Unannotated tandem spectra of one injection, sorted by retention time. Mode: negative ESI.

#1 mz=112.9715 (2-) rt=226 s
63.765:1 64.086:1 66.364:1 68.096:1 68.995:17 74.580:1 81.953:10 87.501:1 95.952:1 97.948:1 103.484:1 106.279:1 112.972:100 124.326:1

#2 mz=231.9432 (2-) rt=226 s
51.358:4 59.942:4 61.988:100 65.429:4 76.352:5 99.332:5 120.628:5 146.966:46 159.957:6 162.209:5 178.466:7 192.083:6 224.927:5 244.932:6

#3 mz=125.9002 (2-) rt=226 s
57.973:2 60.596:2 70.869:2 70.981:2 76.828:2 77.320:2 79.019:2 80.250:2 81.691:2 87.104:2 98.676:2 125.900:100 130.086:2 142.419:2

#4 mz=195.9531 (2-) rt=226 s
61.988:10 82.904:2 85.379:2 102.612:2 110.976:100 112.463:2 115.754:2 124.827:3 126.660:3 135.909:3 138.321:2 144.236:3 160.842:34 206.418:3

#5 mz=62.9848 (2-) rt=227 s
62.985:100 62.992:33

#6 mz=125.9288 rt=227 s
88.880:1 100.908:2 125.929:100

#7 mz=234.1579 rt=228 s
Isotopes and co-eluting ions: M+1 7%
84.051:2 95.957:2 153.847:3 191.976:2 234.158:100

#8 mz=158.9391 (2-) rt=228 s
51.839:2 53.060:2 57.567:2 67.660:2 73.176:2 73.356:2 73.790:2 99.926:14 114.949:39 116.929:100 123.902:50 136.596:3 158.939:28 163.423:2

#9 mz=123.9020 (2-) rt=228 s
50.613:1 73.081:2 77.892:2 82.458:2 87.516:1 91.633:2 93.034:2 101.146:1 104.346:1 110.086:2 113.057:2 118.473:2 123.902:100 139.684:1

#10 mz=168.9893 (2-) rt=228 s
55.774:9 79.283:8 86.162:8 93.208:7 98.942:7 102.872:7 106.160:8 106.510:7 107.116:7 110.976:8 111.449:8 114.585:8 152.664:7 168.990:100

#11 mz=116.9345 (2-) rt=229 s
84.115:6 99.926:100

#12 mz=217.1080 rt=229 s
126.088:2 127.099:2 128.000:2 131.035:49 131.869:2 137.024:26 140.788:2 153.502:2 159.067:4 170.390:2 172.272:2 179.349:2 200.253:3 217.108:100

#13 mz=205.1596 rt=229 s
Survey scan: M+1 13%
205.160:100

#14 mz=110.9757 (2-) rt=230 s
79.957:9 80.965:1 95.952:2 110.976:100

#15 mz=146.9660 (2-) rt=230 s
61.988:100 146.966:2

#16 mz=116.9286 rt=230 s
99.926:10 116.929:100

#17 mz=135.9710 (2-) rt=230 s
50.148:1 80.965:5 105.961:2 109.942:6 135.971:100

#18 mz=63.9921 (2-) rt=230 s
63.992:100

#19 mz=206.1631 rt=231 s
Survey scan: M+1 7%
162.105:1 206.163:100

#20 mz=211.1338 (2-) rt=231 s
64.711:1 93.495:1 104.363:1 109.066:18 111.082:15 132.731:1 140.191:1 154.064:60 167.144:100 193.599:1 202.799:1 207.412:1 211.134:30 225.844:2

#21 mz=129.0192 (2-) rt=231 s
61.232:4 63.822:4 68.710:4 85.029:100 91.633:5 96.598:4 98.590:4 111.837:4 112.543:4 116.320:4 129.020:20 148.289:5

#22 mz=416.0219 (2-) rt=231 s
59.013:100 100.842:20 101.822:19 117.801:19 126.216:19 135.396:22 163.069:25 180.813:22 195.930:25 227.029:24 269.404:21 342.517:23 347.977:24 405.451:25

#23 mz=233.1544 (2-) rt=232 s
59.013:14 77.010:3 105.490:3 108.340:3 125.187:3 143.347:3 171.197:3 179.799:3 181.512:3 186.270:3 187.788:3 233.155:100 244.431:3 247.852:3

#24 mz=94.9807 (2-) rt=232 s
56.660:1 57.226:1 63.684:1 70.506:1 76.978:1 79.805:1 79.957:26 94.981:100 101.640:1 102.883:1 105.212:1 111.111:1

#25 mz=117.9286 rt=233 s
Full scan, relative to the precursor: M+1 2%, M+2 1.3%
64.023:1 100.926:8 115.066:1 117.929:100

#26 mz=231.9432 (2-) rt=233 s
60.832:4 60.834:4 61.191:4 61.988:100 63.140:4 64.494:4 87.586:4 91.633:15 91.635:4 107.228:4 113.589:4 146.966:45 169.191:4 201.088:5

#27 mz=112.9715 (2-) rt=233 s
50.405:1 61.587:1 63.610:1 66.414:1 67.722:2 68.995:11 69.517:1 81.953:7 91.633:7 97.948:2 103.885:1 110.393:1 112.972:100 119.199:1

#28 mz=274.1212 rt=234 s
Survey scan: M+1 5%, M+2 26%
65.029:92 81.093:85 86.949:91 110.052:81 111.994:81 148.171:84 178.999:99 210.088:100 228.274:97

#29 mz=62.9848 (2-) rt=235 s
62.985:100 62.992:33

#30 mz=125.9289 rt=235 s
102.974:1 110.861:2 112.086:1 125.929:100

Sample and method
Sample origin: Mus musculus
Instrument: Thermo Exactive Plus Orbitrap
Preparation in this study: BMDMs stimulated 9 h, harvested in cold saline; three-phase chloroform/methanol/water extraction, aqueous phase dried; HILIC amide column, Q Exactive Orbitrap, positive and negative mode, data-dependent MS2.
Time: 9 h
Material: bone marrow-derived macrophages
Method: HILIC, negative mode
Genotype: wild type
Treatment: LPS
Project: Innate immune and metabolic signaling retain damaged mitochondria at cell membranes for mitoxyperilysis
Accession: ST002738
